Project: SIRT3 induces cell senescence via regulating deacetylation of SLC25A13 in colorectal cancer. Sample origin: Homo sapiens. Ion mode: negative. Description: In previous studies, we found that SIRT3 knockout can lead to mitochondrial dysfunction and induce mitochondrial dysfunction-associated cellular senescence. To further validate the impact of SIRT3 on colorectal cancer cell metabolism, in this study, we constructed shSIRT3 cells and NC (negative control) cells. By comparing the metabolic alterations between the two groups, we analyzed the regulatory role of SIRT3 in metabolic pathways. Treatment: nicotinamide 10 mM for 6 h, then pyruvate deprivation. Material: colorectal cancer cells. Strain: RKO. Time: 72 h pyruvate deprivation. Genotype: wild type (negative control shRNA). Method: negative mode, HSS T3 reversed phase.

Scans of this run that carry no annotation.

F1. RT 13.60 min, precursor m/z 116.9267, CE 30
{"mass_to_charge": [116.927,99.924,73.028,100.924,99.007,74.023], "int": [100,15,11,1,1,1]}

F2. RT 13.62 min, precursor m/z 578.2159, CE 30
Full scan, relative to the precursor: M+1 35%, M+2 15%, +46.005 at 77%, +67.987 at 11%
{"mass_to_charge": [78.957,534.227,578.216,285.977,550.221,196.036,532.211,267.967,281.247,402.992,269.983,251.972,211.940,249.956,281.946,535.230,152.994,182.021,158.924,237.956,323.026,295.961], "int": [100,77,66,59,34,29,20,18,18,17,17,17,16,15,14,14,13,12,8,7,7,6]}

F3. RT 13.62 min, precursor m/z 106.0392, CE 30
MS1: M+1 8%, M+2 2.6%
{"mass_to_charge": [106.039,87.923,65.013,64.018,103.918,89.924,65.997], "int": [100,26,21,14,11,4,3]}

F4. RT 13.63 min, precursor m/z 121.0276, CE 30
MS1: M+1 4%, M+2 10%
{"mass_to_charge": [121.028,94.028,65.997,108.020,66.033], "int": [100,16,1,1,1]}

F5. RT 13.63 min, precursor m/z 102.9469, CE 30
{"mass_to_charge": [87.923,57.033,59.012,58.957,85.928,71.033,74.023], "int": [100,52,50,40,15,11,11]}

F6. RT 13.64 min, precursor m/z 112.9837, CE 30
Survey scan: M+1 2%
{"mass_to_charge": [68.994,112.984,85.028,69.095], "int": [100,6,4,4]}

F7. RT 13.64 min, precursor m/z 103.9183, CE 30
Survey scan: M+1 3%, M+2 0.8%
{"mass_to_charge": [103.918,87.923,72.991,75.007,59.012], "int": [100,5,4,3,1]}

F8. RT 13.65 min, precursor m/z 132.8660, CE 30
{"mass_to_charge": [132.866,107.034,92.023,115.919,115.002], "int": [100,9,2,1,1]}

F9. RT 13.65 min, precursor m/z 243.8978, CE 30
{"mass_to_charge": [61.987,197.905,243.898,215.919,103.918,151.915,124.889,198.902], "int": [100,45,44,6,4,4,3,2]}

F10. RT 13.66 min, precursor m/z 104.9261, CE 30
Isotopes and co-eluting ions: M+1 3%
{"mass_to_charge": [104.926,87.923,72.991,75.007,65.013,64.017,59.012,89.924], "int": [100,46,19,15,14,7,7,3]}

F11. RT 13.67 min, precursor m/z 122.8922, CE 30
{"mass_to_charge": [122.892,95.012,87.924,105.934,94.028,81.044,96.044,82.028,82.039,66.033,79.029,67.028,77.973], "int": [100,30,25,11,10,6,5,5,4,2,1,1,1]}

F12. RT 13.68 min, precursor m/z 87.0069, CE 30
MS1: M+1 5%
{"mass_to_charge": [87.007,67.777,59.012,69.659,83.201,57.053], "int": [100,24,4,2,2,2]}

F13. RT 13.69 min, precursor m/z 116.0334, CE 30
{"mass_to_charge": [99.924,73.028,116.034,99.007], "int": [100,37,5,5]}

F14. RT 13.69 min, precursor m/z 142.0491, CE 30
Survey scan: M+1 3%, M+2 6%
{"mass_to_charge": [142.049,99.043,123.900,114.054], "int": [100,10,9,5]}

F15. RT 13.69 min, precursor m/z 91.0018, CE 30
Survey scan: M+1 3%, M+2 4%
{"mass_to_charge": [65.013,50.002], "int": [100,19]}

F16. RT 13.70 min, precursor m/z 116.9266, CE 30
{"mass_to_charge": [116.927,99.924,73.028,100.924], "int": [100,14,3,2]}

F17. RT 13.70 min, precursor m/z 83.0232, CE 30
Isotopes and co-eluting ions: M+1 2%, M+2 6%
{"mass_to_charge": [83.023,66.958], "int": [100,3]}

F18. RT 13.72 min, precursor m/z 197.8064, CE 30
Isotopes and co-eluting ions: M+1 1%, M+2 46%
{"mass_to_charge": [197.806,162.837,160.840,103.918,141.911,61.987,153.898,123.900,122.892,169.906], "int": [100,90,34,24,20,16,14,7,7,4]}

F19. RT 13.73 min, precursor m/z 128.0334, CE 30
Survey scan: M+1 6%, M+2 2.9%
{"mass_to_charge": [128.033,85.028,101.022,82.028,84.044], "int": [100,11,4,2,1]}

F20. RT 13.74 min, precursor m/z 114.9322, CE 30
{"mass_to_charge": [114.932,99.924,97.929,74.023,59.012,71.048,98.023,88.038,72.044], "int": [100,21,15,2,1,1,1,1,1]}

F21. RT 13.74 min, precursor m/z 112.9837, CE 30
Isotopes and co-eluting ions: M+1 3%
{"mass_to_charge": [68.994,112.984,97.929,69.033,85.028,69.094], "int": [100,5,5,4,3,3]}

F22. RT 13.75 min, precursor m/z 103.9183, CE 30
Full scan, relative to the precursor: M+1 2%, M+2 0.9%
{"mass_to_charge": [103.918,72.991,75.007,87.923,69.009,59.012,69.013], "int": [100,6,5,2,2,1,1]}

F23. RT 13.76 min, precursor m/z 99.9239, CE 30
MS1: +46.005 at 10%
{"mass_to_charge": [99.924,57.033,73.028], "int": [100,2,1]}

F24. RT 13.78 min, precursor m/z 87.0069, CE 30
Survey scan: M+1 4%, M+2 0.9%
{"mass_to_charge": [87.007,67.820,59.012,64.849,72.928,56.790,54.088], "int": [100,24,3,2,2,2,2]}

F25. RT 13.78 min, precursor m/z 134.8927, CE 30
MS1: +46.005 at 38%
{"mass_to_charge": [134.893,92.024,99.924,117.917], "int": [100,8,2,1]}

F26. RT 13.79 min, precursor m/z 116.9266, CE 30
{"mass_to_charge": [116.927,99.924,100.924], "int": [100,14,1]}

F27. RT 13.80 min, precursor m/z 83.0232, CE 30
{"mass_to_charge": [83.023,68.927,66.957], "int": [100,1,1]}

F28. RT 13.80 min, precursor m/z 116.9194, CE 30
{"mass_to_charge": [99.924,100.924,73.028], "int": [100,11,4]}

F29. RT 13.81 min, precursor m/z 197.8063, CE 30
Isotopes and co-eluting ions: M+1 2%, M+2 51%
{"mass_to_charge": [197.806,162.837,160.840,103.918,141.911], "int": [100,93,37,6,2]}

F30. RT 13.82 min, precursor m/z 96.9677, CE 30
{"mass_to_charge": [78.957,96.968], "int": [100,19]}

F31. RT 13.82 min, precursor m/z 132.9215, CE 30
{"mass_to_charge": [115.919,116.919,107.034,132.922,100.932,92.024], "int": [100,14,14,11,5,3]}

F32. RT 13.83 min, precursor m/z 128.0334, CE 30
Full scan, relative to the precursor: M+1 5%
{"mass_to_charge": [128.033,85.028,101.022,82.028], "int": [100,13,4,1]}

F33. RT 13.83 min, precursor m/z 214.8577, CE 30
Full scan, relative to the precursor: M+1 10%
{"mass_to_charge": [214.858,197.855,116.927,114.932,198.855,125.871,171.865,157.861,170.867,99.924], "int": [100,95,22,22,9,7,6,5,4,3]}

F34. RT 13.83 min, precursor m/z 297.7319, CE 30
{"mass_to_charge": [134.893,136.890,297.732,135.893,279.808,197.855,137.890,199.850], "int": [100,38,11,8,3,2,2,2]}

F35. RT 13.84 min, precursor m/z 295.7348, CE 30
{"mass_to_charge": [134.893,278.808,135.893,295.735,132.898,252.829,78.957], "int": [100,9,8,8,6,3,2]}

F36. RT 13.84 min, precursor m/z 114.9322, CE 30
{"mass_to_charge": [114.932,99.924,97.929,69.121], "int": [100,21,16,1]}

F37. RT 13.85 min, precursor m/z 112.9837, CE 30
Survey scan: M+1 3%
{"mass_to_charge": [68.994,97.929,112.984], "int": [100,6,6]}

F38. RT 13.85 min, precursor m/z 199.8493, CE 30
{"mass_to_charge": [199.849,99.924,162.837,164.834,172.884,103.918], "int": [100,34,30,29,3,1]}

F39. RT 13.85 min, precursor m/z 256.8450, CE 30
{"mass_to_charge": [116.927,99.924,117.927,199.849,215.844,201.865,213.865,115.919,183.855], "int": [100,31,9,7,7,5,3,2,2]}

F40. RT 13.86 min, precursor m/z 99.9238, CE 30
{"mass_to_charge": [99.924,69.109,57.033], "int": [100,3,1]}

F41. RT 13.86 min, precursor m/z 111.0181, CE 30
{"mass_to_charge": [111.018,68.012,67.028,70.028,67.017], "int": [100,5,1,1,1]}

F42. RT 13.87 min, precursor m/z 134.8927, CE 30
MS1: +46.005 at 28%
{"mass_to_charge": [134.893,92.023,99.924,117.917], "int": [100,8,3,1]}

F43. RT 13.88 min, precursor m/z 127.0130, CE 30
{"mass_to_charge": [127.013,82.028,69.936,86.023,84.043,85.028,52.932,89.004], "int": [100,29,15,12,8,7,6,6]}

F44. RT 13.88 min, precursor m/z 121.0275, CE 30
{"mass_to_charge": [121.028,94.028,66.033,93.033], "int": [100,19,1,1]}

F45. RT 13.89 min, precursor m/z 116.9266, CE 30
{"mass_to_charge": [116.927,99.924,100.924,69.324], "int": [100,14,2,1]}

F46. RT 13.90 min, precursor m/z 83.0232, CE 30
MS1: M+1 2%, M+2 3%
{"mass_to_charge": [83.023,69.292,66.957], "int": [100,1,1]}

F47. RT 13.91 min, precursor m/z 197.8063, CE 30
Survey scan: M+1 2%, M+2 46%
{"mass_to_charge": [197.806,162.837,160.840,103.918,141.911,122.892,61.987,153.898,169.906,123.900], "int": [100,85,33,13,7,4,3,3,3,3]}

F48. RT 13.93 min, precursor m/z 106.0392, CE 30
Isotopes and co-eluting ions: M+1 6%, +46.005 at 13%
{"mass_to_charge": [106.039,65.013,87.923,64.017,65.997,103.918,64.005,89.924,52.054,53.956,75.078,73.986], "int": [100,23,15,10,10,9,4,2,1,1,1,1]}

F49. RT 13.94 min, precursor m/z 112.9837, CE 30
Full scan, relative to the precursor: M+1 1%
{"mass_to_charge": [68.994,112.984,85.028,69.033], "int": [100,5,3,3]}

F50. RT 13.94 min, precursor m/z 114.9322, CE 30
{"mass_to_charge": [114.932,99.924,97.929,74.023,59.012,98.023,72.043,88.038,71.048,89.013,73.039], "int": [100,17,15,4,3,2,2,2,1,1,1]}

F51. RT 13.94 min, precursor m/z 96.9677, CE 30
{"mass_to_charge": [78.957,96.968], "int": [100,18]}

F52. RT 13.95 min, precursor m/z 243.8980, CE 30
{"mass_to_charge": [61.987,197.905,243.898,124.889,162.837,160.841,151.912], "int": [100,41,40,13,4,3,2]}

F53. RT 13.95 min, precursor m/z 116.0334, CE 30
{"mass_to_charge": [99.924,73.028,116.034], "int": [100,25,2]}

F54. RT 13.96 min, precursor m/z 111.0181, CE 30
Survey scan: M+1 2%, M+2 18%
{"mass_to_charge": [111.018,68.012,67.028,83.012], "int": [100,8,3,1]}

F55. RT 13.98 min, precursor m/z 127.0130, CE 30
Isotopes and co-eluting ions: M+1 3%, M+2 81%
{"mass_to_charge": [127.013,82.028,85.039,86.023,84.044,100.039,83.048,121.118], "int": [100,25,12,11,11,8,5,5]}

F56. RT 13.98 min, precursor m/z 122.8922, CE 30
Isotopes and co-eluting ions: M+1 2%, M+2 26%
{"mass_to_charge": [122.892,95.012,87.923,94.028,105.934,96.044,82.028,66.033,82.039,65.013,81.044,67.028,79.028,79.956,89.056], "int": [100,66,34,26,14,9,8,8,7,4,4,2,2,2,2]}

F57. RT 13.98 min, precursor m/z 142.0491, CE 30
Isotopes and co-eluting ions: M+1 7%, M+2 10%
{"mass_to_charge": [142.049,99.043,114.054,123.900], "int": [100,7,5,4]}

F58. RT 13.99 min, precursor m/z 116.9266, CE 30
{"mass_to_charge": [116.927,99.924,73.028,100.924], "int": [100,14,4,1]}

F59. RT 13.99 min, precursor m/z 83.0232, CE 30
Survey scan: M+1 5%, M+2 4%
{"mass_to_charge": [83.023,69.935,66.957], "int": [100,1,1]}

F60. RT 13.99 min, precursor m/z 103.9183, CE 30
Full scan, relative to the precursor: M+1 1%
{"mass_to_charge": [103.918,75.007,72.991,87.923,59.012,72.007], "int": [100,5,5,3,2,1]}

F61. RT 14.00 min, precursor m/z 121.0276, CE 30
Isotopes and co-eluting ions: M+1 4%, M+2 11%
{"mass_to_charge": [121.028,94.028,108.020,66.033,61.986], "int": [100,19,1,1,1]}

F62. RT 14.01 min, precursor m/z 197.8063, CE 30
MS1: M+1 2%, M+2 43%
{"mass_to_charge": [197.806,162.837,160.840,103.918,141.911,122.892,153.898,61.987,123.900,169.906], "int": [100,86,31,25,15,8,7,7,6,5]}

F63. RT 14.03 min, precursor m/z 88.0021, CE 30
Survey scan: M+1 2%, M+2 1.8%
{"mass_to_charge": [71.012,88.002,59.012,60.991,70.938,78.059], "int": [100,70,68,53,13,10]}
